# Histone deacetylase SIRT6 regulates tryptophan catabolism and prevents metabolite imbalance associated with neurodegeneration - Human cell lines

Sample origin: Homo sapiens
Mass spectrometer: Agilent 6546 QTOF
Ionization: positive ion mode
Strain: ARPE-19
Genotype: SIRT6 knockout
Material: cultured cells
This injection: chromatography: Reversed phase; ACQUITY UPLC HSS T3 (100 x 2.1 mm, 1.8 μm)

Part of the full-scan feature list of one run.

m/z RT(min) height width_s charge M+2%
910.644 8.22 7.3e4 24 1 26
748.282 8.22 7.0e4 28 - -
325.121 8.22 6.7e4 5 - -
952.308 8.22 6.2e4 35 - -
997.422 8.22 6.0e4 26 - -
837.794 8.22 4.8e4 28 1 -
951.946 8.22 4.1e4 30 1 -
910.514 8.22 2.6e4 24 - -
998.466 8.22 2.6e4 24 - -
722.721 8.22 2.4e4 25 - -
998.611 8.22 2.3e4 28 - -
698.531 8.22 2.1e4 19 - -
874.615 8.22 2.1e4 33 1 -
952.532 8.22 2.0e4 21 2 -
873.245 8.22 1.9e4 21 - -
838.035 8.24 1.3e5 25 - -
805.764 8.24 1.1e5 31 1 -
805.841 8.24 1.1e5 31 1 -
910.819 8.24 1.0e5 29 - -
910.863 8.24 1.0e5 26 - -
805.726 8.24 9.9e4 31 1 -
910.776 8.24 9.3e4 30 - -
805.919 8.24 9.2e4 31 - -
910.689 8.24 8.9e4 29 - -
838.115 8.24 8.7e4 34 - -
952.175 8.24 8.5e4 30 1 -
837.835 8.24 8.4e4 20 - -
910.907 8.24 8.2e4 25 - -
873.036 8.24 7.5e4 31 - -
952.038 8.24 7.4e4 29 1 20
748.390 8.24 6.9e4 26 - -
838.195 8.24 6.8e4 24 - -
910.602 8.24 5.6e4 24 1 -
838.235 8.24 5.3e4 24 - -
952.356 8.24 4.6e4 24 - -
911.037 8.24 4.4e4 30 - -
722.652 8.24 3.9e4 28 - -
997.660 8.24 3.0e4 28 1 -
997.231 8.24 2.9e4 23 3 -
805.571 8.24 2.7e4 26 2 -
997.704 8.24 2.7e4 28 - -
748.568 8.24 2.4e4 25 2 -
748.104 8.24 2.3e4 15 2 -
839.753 8.24 2.3e4 24 - -
874.701 8.24 2.3e4 28 - -
839.713 8.24 2.3e4 20 - -
722.756 8.24 2.3e4 19 - -
807.493 8.24 2.1e4 19 - -
874.576 8.24 1.8e4 20 - -
838.075 8.26 1.2e5 25 1 -
805.880 8.26 1.1e5 33 1 -
226.105 8.26 1.1e5 9 - -
775.996 8.26 1.0e5 33 - -
872.953 8.26 9.8e4 33 - -
776.033 8.26 9.8e4 28 - -
775.922 8.26 9.3e4 26 1 -
775.958 8.26 9.1e4 29 1 -
805.957 8.26 8.4e4 28 - -
776.107 8.26 8.3e4 31 - -
952.129 8.26 8.0e4 28 1 -
952.220 8.26 7.6e4 26 1 21
910.950 8.26 7.2e4 26 1 -
952.266 8.26 6.6e4 30 1 23
805.648 8.26 6.6e4 24 1 -
775.847 8.26 5.8e4 25 3 -
997.514 8.26 5.7e4 23 1 -
748.211 8.26 5.1e4 28 - -
806.033 8.26 4.9e4 29 2 -
748.175 8.26 4.3e4 23 - -
123.044 8.26 4.3e4 5 - -
722.618 8.26 4.2e4 25 - -
748.496 8.26 3.9e4 29 - -
722.479 8.26 3.7e4 30 - -
873.907 8.26 3.4e4 34 - -
722.687 8.26 3.2e4 24 - -
951.901 8.26 3.2e4 26 - -
776.773 8.26 3.0e4 28 - -
838.714 8.26 2.6e4 20 - -
698.498 8.26 2.6e4 19 - -
998.563 8.26 2.5e4 24 - -
874.743 8.26 2.4e4 30 - -
776.292 8.26 2.3e4 24 - -
749.102 8.26 2.2e4 20 - -
874.659 8.26 2.1e4 21 - -
698.564 8.26 2.1e4 24 - -
807.380 8.26 2.1e4 9 - -
776.699 8.26 2.1e4 26 - -
806.149 8.26 2.1e4 26 - -
951.855 8.26 1.9e4 28 1 -
837.995 8.28 1.2e5 26 1 -
910.732 8.28 1.1e5 28 1 -
837.915 8.28 1.1e5 28 1 -
776.070 8.28 9.1e4 31 - -
805.688 8.28 8.4e4 29 1 -
776.144 8.28 7.4e4 25 - -
775.884 8.28 7.1e4 25 1 -
805.995 8.28 6.8e4 26 - -
997.372 8.28 5.9e4 24 - -
910.993 8.28 5.7e4 33 - -
722.548 8.28 5.1e4 28 - -
748.461 8.28 5.1e4 24 - -
997.324 8.28 4.9e4 25 - -
722.514 8.28 4.8e4 25 - -
838.874 8.28 4.7e4 26 - -
776.218 8.28 4.3e4 25 - -
838.954 8.28 3.8e4 31 - -
997.277 8.28 3.7e4 26 3 -
838.275 8.28 3.7e4 29 - -
873.161 8.28 3.5e4 28 2 -
911.081 8.28 3.3e4 26 - -
953.081 8.28 3.0e4 33 - -
873.202 8.28 2.9e4 25 2 -
837.754 8.28 2.8e4 31 - -
776.809 8.28 2.8e4 28 - -
838.314 8.28 2.7e4 33 - -
839.673 8.28 2.6e4 24 - -
806.802 8.28 2.5e4 34 - -
839.793 8.28 2.5e4 21 - -
775.773 8.28 2.3e4 30 - -
698.430 8.28 2.2e4 21 - -
698.464 8.28 2.1e4 20 - -
838.356 8.28 2.1e4 25 - -
838.674 8.28 2.1e4 24 - -
997.803 8.28 1.9e4 21 - -
838.155 8.30 8.2e4 30 - -
748.318 8.30 7.8e4 25 - -
997.468 8.30 6.1e4 26 - -
748.246 8.30 5.9e4 30 - -
722.583 8.30 4.9e4 24 - -
805.610 8.30 4.8e4 28 - -
838.834 8.30 4.3e4 26 - -
839.034 8.30 3.1e4 25 - -
722.445 8.30 3.1e4 23 - -
838.754 8.30 3.0e4 26 - -
952.448 8.30 3.0e4 21 - -
722.411 8.30 2.4e4 21 - -
953.309 8.30 2.2e4 24 - -
952.493 8.30 2.1e4 20 - -
839.633 8.30 2.0e4 24 - -
807.455 8.30 1.9e4 23 - -
186.112 8.32 6.5e4 5 - -
873.869 8.32 3.6e4 33 - -
911.819 8.32 3.6e4 31 1 -
911.905 8.32 2.6e4 23 - -
874.783 8.32 1.9e4 23 - -
642.188 8.34 1.3e5 6 - -
275.074 8.34 1.3e5 5 - -
253.092 8.34 7.5e4 5 - -
307.115 8.34 3.1e4 6 - -
265.137 8.34 2.3e4 6 - -
374.170 8.36 5.1e4 10 - -
160.042 8.36 3.8e4 6 - -
396.152 8.36 2.3e4 11 - -
194.117 8.36 2.1e4 34 - -
272.185 8.38 6.3e4 5 - -
394.197 8.38 4.4e4 5 - -
83.060 8.38 1.9e4 31 - -
265.105 8.41 4.5e4 6 - -
280.960 8.41 2.6e4 55 - -
183.086 8.41 1.9e4 38 - -
116.107 8.43 8.0e4 5 - -
204.105 8.43 5.6e4 5 - -
162.112 8.43 2.0e4 43 - -
151.035 8.43 1.9e4 35 - -
273.167 8.45 1.3e5 9 1 -
251.185 8.45 2.5e4 8 - -
481.174 8.47 7.1e4 5 - -
217.154 8.47 6.4e4 5 - -
80.948 8.47 5.6e4 34 - -
227.125 8.47 2.5e4 5 - -
515.168 8.51 8.9e4 11 1 -
125.986 8.51 2.3e4 56 - -
868.079 8.51 2.0e4 20 3 -
208.097 8.53 1.3e5 5 - -
156.042 8.53 3.4e4 23 - -
104.107 8.53 2.1e4 53 - -
82.945 8.53 2.1e4 26 - -
223.094 8.55 4.7e4 6 - -
138.054 8.55 3.8e4 6 - -
172.043 8.57 9.9e4 6 - -
952.224 8.57 3.2e4 9 - -
953.082 8.57 2.3e4 15 - -
448.187 8.59 8.1e4 6 - -
229.141 8.59 8.1e4 15 1 -
339.100 8.59 6.2e4 5 - -
353.090 8.59 5.4e4 6 1 -
398.172 8.59 2.2e4 13 - -
238.107 8.61 1.5e5 5 - -
311.145 8.61 4.2e4 9 - -
285.130 8.61 4.1e4 6 - -
281.136 8.61 2.9e4 9 - -
430.200 8.61 2.8e4 5 - -
377.045 8.63 1.5e5 6 1 -
399.027 8.63 7.5e4 6 - -
260.089 8.63 5.8e4 5 - -
352.132 8.63 3.8e4 5 - -
393.019 8.63 3.1e4 5 - -
238.035 8.63 2.3e4 5 - -
246.022 8.63 2.1e4 5 - -
819.420 8.63 2.0e4 5 - -
